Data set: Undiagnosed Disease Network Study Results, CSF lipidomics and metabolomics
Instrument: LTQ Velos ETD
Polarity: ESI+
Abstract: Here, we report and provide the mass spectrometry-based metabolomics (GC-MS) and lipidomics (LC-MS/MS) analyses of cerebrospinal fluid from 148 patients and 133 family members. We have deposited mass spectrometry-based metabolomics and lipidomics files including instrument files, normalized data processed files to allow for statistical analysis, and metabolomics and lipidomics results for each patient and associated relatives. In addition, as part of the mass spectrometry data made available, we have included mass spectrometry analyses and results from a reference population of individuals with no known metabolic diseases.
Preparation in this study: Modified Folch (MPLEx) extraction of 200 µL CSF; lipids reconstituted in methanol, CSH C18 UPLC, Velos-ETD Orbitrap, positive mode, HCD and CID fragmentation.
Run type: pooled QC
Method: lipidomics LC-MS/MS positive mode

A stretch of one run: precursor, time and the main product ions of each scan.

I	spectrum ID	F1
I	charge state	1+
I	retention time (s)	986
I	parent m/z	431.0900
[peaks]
(340.9865 : 16) | (342.0008 : 16)
(342.9707 : 100) | (360.0428 : 3)
(360.9676 : 12)

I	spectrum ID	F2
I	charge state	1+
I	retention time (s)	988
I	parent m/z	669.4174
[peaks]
(303.8056 : 3) | (317.2805 : 2)
(487.6622 : 2) | (584.1652 : 4)
(609.5245 : 2) | (611.3350 : 100)
(641.8610 : 2) | (651.5657 : 7)

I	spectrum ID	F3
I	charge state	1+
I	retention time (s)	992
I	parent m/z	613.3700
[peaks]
(444.1802 : 9) | (445.1838 : 8)
(499.2416 : 5) | (500.2434 : 47)
(501.2461 : 100) | (556.3057 : 6)
(557.3094 : 26) | (613.3723 : 2)

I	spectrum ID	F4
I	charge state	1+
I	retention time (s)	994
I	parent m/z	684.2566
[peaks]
(149.0444 : 6) | (221.0843 : 14)
(223.0638 : 14) | (266.9991 : 17)
(281.0511 : 26) | (285.0095 : 18)
(299.0619 : 11) | (341.0185 : 17)
(355.0702 : 100) | (359.0288 : 9)

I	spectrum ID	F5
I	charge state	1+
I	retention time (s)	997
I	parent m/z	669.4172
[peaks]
(557.5920 : 4) | (584.3780 : 8)
(606.2222 : 7) | (609.2740 : 5)
(611.3240 : 100) | (612.4961 : 9)
(619.9962 : 11) | (625.3093 : 8)
(651.4243 : 11) | (663.9351 : 8)

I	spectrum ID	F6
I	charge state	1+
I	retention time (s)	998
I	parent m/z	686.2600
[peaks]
(149.0438 : 13) | (221.0831 : 14)
(223.0636 : 14) | (281.0520 : 17)
(283.0490 : 19) | (285.0095 : 24)
(343.0152 : 16) | (355.0704 : 63)
(356.0706 : 43) | (357.0677 : 100)

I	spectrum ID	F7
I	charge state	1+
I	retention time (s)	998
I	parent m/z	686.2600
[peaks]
(355.0435 : 11) | (356.1119 : 9)
(357.1437 : 18) | (371.1074 : 6)
(372.0697 : 4) | (373.0848 : 8)
(447.1797 : 3) | (579.0020 : 6)
(593.2141 : 5) | (595.0154 : 100)

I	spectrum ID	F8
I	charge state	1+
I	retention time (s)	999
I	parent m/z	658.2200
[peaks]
(163.0605 : 7) | (237.0794 : 100)
(238.0800 : 30) | (239.0761 : 43)
(311.0984 : 5) | (312.0994 : 2)
(313.0956 : 4)

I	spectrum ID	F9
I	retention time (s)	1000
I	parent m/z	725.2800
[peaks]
(640.1834 : 14) | (641.1815 : 13)
(664.5079 : 9) | (665.5517 : 100)
(666.6040 : 28) | (667.5649 : 10)
(680.6294 : 6) | (706.5119 : 7)
(707.3655 : 19) | (708.3901 : 14)

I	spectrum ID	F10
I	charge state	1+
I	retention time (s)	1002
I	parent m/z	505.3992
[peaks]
(281.0855 : 35) | (282.0534 : 69)
(283.0934 : 96) | (417.0848 : 73)
(420.0515 : 33) | (421.0302 : 36)
(447.2093 : 32) | (487.5057 : 100)
(488.3327 : 87) | (496.9158 : 76)

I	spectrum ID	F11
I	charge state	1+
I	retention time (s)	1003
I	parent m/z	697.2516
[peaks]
(297.1963 : 89) | (608.9257 : 63)
(611.9391 : 54) | (612.8997 : 39)
(636.7099 : 27) | (637.3452 : 34)
(639.1325 : 100) | (661.0388 : 31)
(679.5234 : 69) | (680.4676 : 64)

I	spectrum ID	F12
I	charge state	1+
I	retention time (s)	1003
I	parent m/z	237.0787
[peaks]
(105.0966 : 26) | (121.1068 : 8)
(156.9236 : 6) | (159.0937 : 16)
(164.0123 : 6) | (172.1965 : 15)
(179.0479 : 19) | (201.1828 : 10)
(207.1303 : 5) | (219.1884 : 100)

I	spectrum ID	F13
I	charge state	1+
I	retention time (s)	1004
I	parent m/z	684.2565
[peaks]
(149.0443 : 8) | (221.0840 : 16)
(223.0642 : 13) | (266.9992 : 17)
(281.0508 : 25) | (285.0092 : 20)
(299.0613 : 10) | (341.0181 : 20)
(355.0702 : 100) | (359.0290 : 10)

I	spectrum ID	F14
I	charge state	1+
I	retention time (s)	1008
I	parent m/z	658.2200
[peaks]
(163.0607 : 6) | (237.0795 : 100)
(238.0804 : 30) | (239.0762 : 47)
(311.0988 : 5) | (313.0967 : 4)

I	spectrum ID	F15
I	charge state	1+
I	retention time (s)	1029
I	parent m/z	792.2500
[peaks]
(281.0236 : 8) | (429.1053 : 9)
(431.0073 : 15) | (447.1196 : 10)
(503.1055 : 12) | (504.0933 : 15)
(505.0108 : 38) | (521.1425 : 10)
(743.0211 : 100) | (757.2693 : 22)

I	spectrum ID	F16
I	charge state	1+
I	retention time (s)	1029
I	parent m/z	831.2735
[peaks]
(184.0854 : 22) | (385.1539 : 24)
(432.4424 : 16) | (540.7733 : 24)
(711.5828 : 100) | (743.3731 : 25)
(746.0422 : 41) | (771.3875 : 22)
(788.7527 : 20) | (796.4718 : 22)

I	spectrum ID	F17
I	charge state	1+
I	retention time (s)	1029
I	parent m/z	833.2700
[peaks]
(281.2448 : 31) | (356.0824 : 55)
(429.2035 : 29) | (693.4571 : 40)
(748.2569 : 100) | (770.4713 : 34)
(773.4290 : 75) | (807.8170 : 29)
(815.4448 : 49) | (816.6136 : 34)

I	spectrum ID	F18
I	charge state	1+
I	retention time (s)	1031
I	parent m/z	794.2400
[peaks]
(357.1328 : 10) | (431.1074 : 17)
(433.1250 : 12) | (505.0488 : 36)
(506.1228 : 19) | (507.0444 : 34)
(521.1857 : 12) | (744.5084 : 52)
(745.1798 : 100) | (759.1979 : 42)

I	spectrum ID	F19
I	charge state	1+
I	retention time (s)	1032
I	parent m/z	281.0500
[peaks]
(179.2275 : 12) | (205.1606 : 32)
(206.1465 : 42) | (207.1058 : 99)
(221.0052 : 12) | (245.2207 : 38)
(263.2806 : 100) | (264.2153 : 26)
(265.1581 : 20) | (266.9649 : 23)

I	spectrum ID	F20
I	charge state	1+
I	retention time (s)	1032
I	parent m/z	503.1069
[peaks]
(147.0657 : 36) | (149.0449 : 72)
(221.0845 : 25) | (281.0512 : 100)
(299.0620 : 46) | (326.9661 : 31)
(341.0177 : 21) | (344.9765 : 27)
(359.0286 : 9) | (415.0370 : 41)

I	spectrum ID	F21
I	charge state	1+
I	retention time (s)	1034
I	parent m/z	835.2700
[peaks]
(283.3154 : 33) | (616.3710 : 100)
(617.3826 : 20) | (717.6105 : 26)
(750.0869 : 47) | (757.5266 : 40)
(775.3858 : 20) | (777.8246 : 25)
(778.6936 : 21) | (817.4587 : 61)

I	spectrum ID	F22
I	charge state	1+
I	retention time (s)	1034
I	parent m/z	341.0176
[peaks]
(324.9867 : 27) | (326.9658 : 1)
(341.0179 : 100)

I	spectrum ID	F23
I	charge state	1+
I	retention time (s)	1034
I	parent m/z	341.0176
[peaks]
(73.0515 : 7) | (95.1115 : 7)
(109.1263 : 7) | (249.1611 : 7)
(281.2541 : 17) | (285.3417 : 15)
(323.2812 : 19) | (324.9428 : 100)
(326.0274 : 83) | (326.9760 : 10)

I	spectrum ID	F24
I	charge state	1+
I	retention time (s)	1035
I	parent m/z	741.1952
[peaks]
(281.1156 : 27) | (429.1397 : 27)
(503.2150 : 44) | (656.0602 : 34)
(681.4690 : 100) | (682.4591 : 79)
(683.4944 : 24) | (722.8901 : 21)
(723.5187 : 43) | (724.5724 : 17)

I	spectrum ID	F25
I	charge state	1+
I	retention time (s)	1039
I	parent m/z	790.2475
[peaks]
(281.0366 : 17) | (354.9858 : 13)
(371.1371 : 13) | (429.0983 : 38)
(445.0614 : 15) | (503.0172 : 71)
(519.0583 : 14) | (739.9341 : 11)
(741.1042 : 100) | (755.2371 : 29)

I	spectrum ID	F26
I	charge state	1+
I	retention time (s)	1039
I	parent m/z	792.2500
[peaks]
(373.0812 : 9) | (431.1837 : 17)
(445.2586 : 9) | (447.0907 : 13)
(503.1141 : 18) | (504.0888 : 10)
(505.1655 : 24) | (742.0200 : 11)
(743.1774 : 100) | (757.1961 : 21)

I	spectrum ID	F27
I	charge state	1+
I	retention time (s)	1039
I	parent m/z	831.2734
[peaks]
(278.0846 : 49) | (413.4361 : 48)
(560.5607 : 100) | (648.8555 : 67)
(689.6938 : 66) | (746.0689 : 81)
(770.5604 : 90) | (771.6859 : 88)
(772.5894 : 57) | (777.6194 : 47)

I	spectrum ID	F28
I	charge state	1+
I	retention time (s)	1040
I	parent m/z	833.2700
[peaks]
(444.3663 : 27) | (475.4359 : 39)
(614.2926 : 20) | (747.6995 : 20)
(748.7396 : 49) | (773.3127 : 100)
(787.7941 : 20) | (814.8776 : 73)
(815.7667 : 65) | (816.8300 : 60)

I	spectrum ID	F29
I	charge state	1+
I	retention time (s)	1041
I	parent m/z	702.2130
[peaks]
(579.0168 : 11) | (595.1417 : 100)
(641.2941 : 9) | (642.3248 : 11)
(651.1781 : 14) | (666.3233 : 13)
(667.2199 : 60) | (683.6293 : 11)
(684.4562 : 20) | (685.4713 : 37)

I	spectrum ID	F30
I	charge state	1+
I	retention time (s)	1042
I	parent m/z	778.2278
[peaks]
(146.9819 : 23) | (223.0637 : 24)
(266.9991 : 17) | (281.0509 : 25)
(285.0089 : 19) | (299.0640 : 14)
(341.0175 : 35) | (355.0703 : 100)
(359.0281 : 13) | (595.4695 : 25)

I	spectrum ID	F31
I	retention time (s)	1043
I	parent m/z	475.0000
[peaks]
(99.0731 : 39) | (141.1579 : 41)
(155.1361 : 33) | (289.1549 : 75)
(303.2754 : 32) | (307.1139 : 31)
(317.0926 : 64) | (321.1750 : 31)
(457.4005 : 41) | (458.9247 : 100)

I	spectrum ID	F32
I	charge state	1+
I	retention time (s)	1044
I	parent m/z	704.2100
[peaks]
(184.1141 : 21) | (458.4984 : 14)
(504.4400 : 15) | (581.2034 : 14)
(595.0490 : 21) | (595.8443 : 35)
(597.1425 : 100) | (644.2897 : 23)
(669.1086 : 43) | (686.5156 : 40)

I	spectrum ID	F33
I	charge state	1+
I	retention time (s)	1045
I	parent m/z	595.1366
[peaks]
(401.0807 : 16) | (403.0635 : 11)
(474.9818 : 52) | (490.0965 : 28)
(490.9924 : 40) | (507.0046 : 10)
(537.3629 : 10) | (563.0604 : 100)
(577.4042 : 20) | (579.1590 : 31)

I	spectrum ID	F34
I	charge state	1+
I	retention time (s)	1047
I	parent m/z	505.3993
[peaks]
(283.1763 : 11) | (445.3689 : 29)
(446.1955 : 20) | (447.2706 : 20)
(469.5189 : 11) | (487.3298 : 54)
(488.3188 : 73) | (496.7390 : 82)
(497.4658 : 37) | (505.3937 : 100)

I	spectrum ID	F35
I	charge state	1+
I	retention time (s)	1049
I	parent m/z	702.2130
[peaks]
(503.2838 : 9) | (533.3221 : 5)
(563.0800 : 12) | (594.1542 : 10)
(595.1547 : 100) | (650.9877 : 20)
(666.0178 : 18) | (667.0901 : 47)
(684.4471 : 24) | (685.3764 : 36)

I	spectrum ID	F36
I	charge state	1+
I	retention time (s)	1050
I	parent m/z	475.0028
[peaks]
(141.1695 : 67) | (155.0779 : 60)
(169.1436 : 63) | (289.1186 : 93)
(303.2124 : 100) | (307.1524 : 46)
(317.2111 : 66) | (321.1561 : 38)
(458.9987 : 48) | (459.9930 : 31)

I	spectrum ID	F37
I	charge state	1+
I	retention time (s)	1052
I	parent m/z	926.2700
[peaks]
(149.0452 : 21) | (266.9993 : 29)
(281.0507 : 39) | (285.0103 : 29)
(341.0173 : 54) | (342.0182 : 22)
(343.0151 : 23) | (355.0701 : 100)
(356.0713 : 36) | (357.0674 : 56)

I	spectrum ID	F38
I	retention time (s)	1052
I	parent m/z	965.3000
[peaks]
(740.4630 : 74) | (756.4625 : 42)
(823.6176 : 48) | (879.5614 : 100)
(880.4392 : 71) | (905.5352 : 63)
(907.2599 : 46) | (929.5928 : 55)
(947.5533 : 79) | (965.3024 : 89)

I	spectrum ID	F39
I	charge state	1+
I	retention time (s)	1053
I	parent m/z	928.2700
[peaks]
(355.0703 : 10) | (356.1091 : 9)
(357.0081 : 18) | (429.1399 : 13)
(430.0629 : 14) | (431.0864 : 35)
(432.0515 : 15) | (433.0673 : 13)
(891.8298 : 12) | (893.1254 : 100)

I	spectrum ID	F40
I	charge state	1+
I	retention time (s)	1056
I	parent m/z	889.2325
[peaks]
(355.1413 : 13) | (429.0938 : 30)
(503.1422 : 7) | (740.7469 : 8)
(803.9231 : 13) | (804.6561 : 100)
(829.7124 : 22) | (830.8138 : 15)
(831.6785 : 7) | (871.8309 : 7)

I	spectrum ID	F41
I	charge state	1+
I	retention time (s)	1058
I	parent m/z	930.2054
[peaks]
(896.3348 : 100)

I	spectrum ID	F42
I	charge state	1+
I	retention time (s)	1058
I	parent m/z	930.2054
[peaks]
(357.1548 : 10) | (431.0717 : 11)
(432.0894 : 13) | (433.1588 : 11)
(893.4539 : 13) | (895.0349 : 100)

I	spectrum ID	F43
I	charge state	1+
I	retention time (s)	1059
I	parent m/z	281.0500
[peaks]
(123.0109 : 9) | (148.9741 : 7)
(151.0371 : 9) | (205.1933 : 20)
(206.1116 : 29) | (207.0235 : 100)
(239.2594 : 9) | (263.2807 : 45)
(264.2440 : 13) | (266.9058 : 14)

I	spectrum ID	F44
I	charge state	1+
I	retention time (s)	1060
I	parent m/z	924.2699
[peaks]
(149.0447 : 13) | (223.0630 : 12)
(266.9995 : 21) | (281.0512 : 31)
(285.0097 : 28) | (299.0609 : 19)
(341.0182 : 51) | (355.0703 : 100)
(359.0288 : 25) | (429.0905 : 12)

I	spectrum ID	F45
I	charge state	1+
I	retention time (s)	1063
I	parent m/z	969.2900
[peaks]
(449.0920 : 46) | (712.4479 : 69)
(747.1002 : 36) | (848.9981 : 50)
(883.6876 : 39) | (896.5285 : 81)
(909.0304 : 46) | (909.6351 : 41)
(910.8713 : 82) | (950.2125 : 100)

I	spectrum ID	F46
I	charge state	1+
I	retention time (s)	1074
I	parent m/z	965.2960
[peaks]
(877.0778 : 43) | (879.3687 : 53)
(880.2434 : 100) | (904.4000 : 42)
(905.3873 : 73) | (906.5360 : 76)
(907.4288 : 81) | (947.0052 : 49)
(947.8106 : 92) | (948.7640 : 59)

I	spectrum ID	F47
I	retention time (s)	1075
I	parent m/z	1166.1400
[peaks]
(1027.1654 : 27) | (1043.0132 : 40)
(1058.3810 : 18) | (1059.1858 : 58)
(1101.0333 : 26) | (1115.1064 : 87)
(1130.9602 : 100) | (1132.9286 : 9)
(1148.4546 : 10) | (1149.1249 : 22)

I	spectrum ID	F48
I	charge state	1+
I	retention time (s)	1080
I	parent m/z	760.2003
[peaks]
(223.0638 : 43) | (225.0432 : 14)
(266.9992 : 17) | (281.0513 : 52)
(285.0098 : 21) | (299.0620 : 25)
(341.0180 : 16) | (355.0703 : 100)
(359.0288 : 9) | (429.0888 : 12)

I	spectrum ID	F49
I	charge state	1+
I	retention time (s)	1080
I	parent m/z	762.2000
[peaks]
(223.0637 : 68) | (225.0470 : 23)
(281.0512 : 66) | (282.0518 : 23)
(283.0483 : 32) | (285.0095 : 24)
(299.0616 : 35) | (355.0702 : 100)
(356.0707 : 54) | (357.0677 : 91)

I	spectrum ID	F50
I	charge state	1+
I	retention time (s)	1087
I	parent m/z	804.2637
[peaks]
(146.9821 : 42) | (184.0739 : 42)
(355.0692 : 55) | (444.2186 : 41)
(450.2975 : 84) | (478.3304 : 100)
(523.4721 : 89) | (576.2977 : 49)
(685.4116 : 56) | (744.4846 : 85)

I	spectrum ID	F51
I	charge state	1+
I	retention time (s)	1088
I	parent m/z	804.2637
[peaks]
(280.9988 : 14) | (355.0344 : 15)
(371.0249 : 15) | (429.0346 : 30)
(445.0241 : 14) | (503.0452 : 68)
(519.0567 : 10) | (741.0388 : 100)
(744.4769 : 16) | (745.4912 : 12)

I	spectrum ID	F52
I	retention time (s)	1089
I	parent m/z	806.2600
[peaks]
(184.0426 : 100) | (281.0601 : 5)
(373.2170 : 6) | (429.1656 : 7)
(431.1685 : 10) | (503.0696 : 11)
(504.2307 : 12) | (505.1044 : 27)
(742.5844 : 14) | (743.1942 : 45)

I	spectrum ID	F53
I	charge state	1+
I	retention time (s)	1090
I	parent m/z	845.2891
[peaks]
(502.5947 : 3) | (503.6569 : 3)
(520.5593 : 5) | (725.6024 : 100)
(726.5771 : 6) | (729.6683 : 7)
(757.0403 : 4) | (785.5025 : 54)
(786.5161 : 40) | (787.6662 : 3)

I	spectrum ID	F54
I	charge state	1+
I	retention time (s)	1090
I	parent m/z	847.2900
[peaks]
(725.7631 : 26) | (726.6519 : 45)
(727.6042 : 46) | (728.6048 : 17)
(729.6509 : 24) | (787.4872 : 100)
(788.4598 : 51) | (811.5903 : 21)
(828.5804 : 11) | (830.6020 : 10)

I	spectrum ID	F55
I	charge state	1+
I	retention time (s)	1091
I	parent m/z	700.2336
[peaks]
(223.0636 : 20) | (225.0431 : 7)
(266.9992 : 15) | (281.0511 : 34)
(285.0096 : 20) | (299.0617 : 16)
(341.0179 : 31) | (355.0702 : 100)
(359.0286 : 15) | (429.0882 : 8)

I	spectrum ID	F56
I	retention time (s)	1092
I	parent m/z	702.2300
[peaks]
(223.0639 : 26) | (281.0514 : 30)
(283.0481 : 17) | (341.0173 : 23)
(342.0187 : 14) | (343.0155 : 25)
(355.0701 : 93) | (356.0706 : 44)
(357.0677 : 100) | (431.0888 : 18)

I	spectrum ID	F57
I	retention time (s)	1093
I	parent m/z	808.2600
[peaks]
(183.9907 : 100) | (185.0143 : 20)
(186.0833 : 4) | (726.4943 : 6)
(745.1102 : 8)

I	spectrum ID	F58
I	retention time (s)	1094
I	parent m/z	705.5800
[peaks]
(184.0734 : 100) | (185.0770 : 27)
(186.0777 : 11)

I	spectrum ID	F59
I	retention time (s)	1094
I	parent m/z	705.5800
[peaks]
(184.0206 : 100) | (185.0258 : 28)
(186.0423 : 10) | (686.6135 : 4)
(687.5620 : 13)

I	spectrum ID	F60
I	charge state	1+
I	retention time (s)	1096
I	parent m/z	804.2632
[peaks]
(104.1068 : 25) | (281.0530 : 27)
(285.0168 : 37) | (341.0187 : 38)
(355.0692 : 53) | (444.2187 : 79)
(502.4982 : 59) | (520.5056 : 66)
(682.4469 : 65) | (745.4445 : 100)
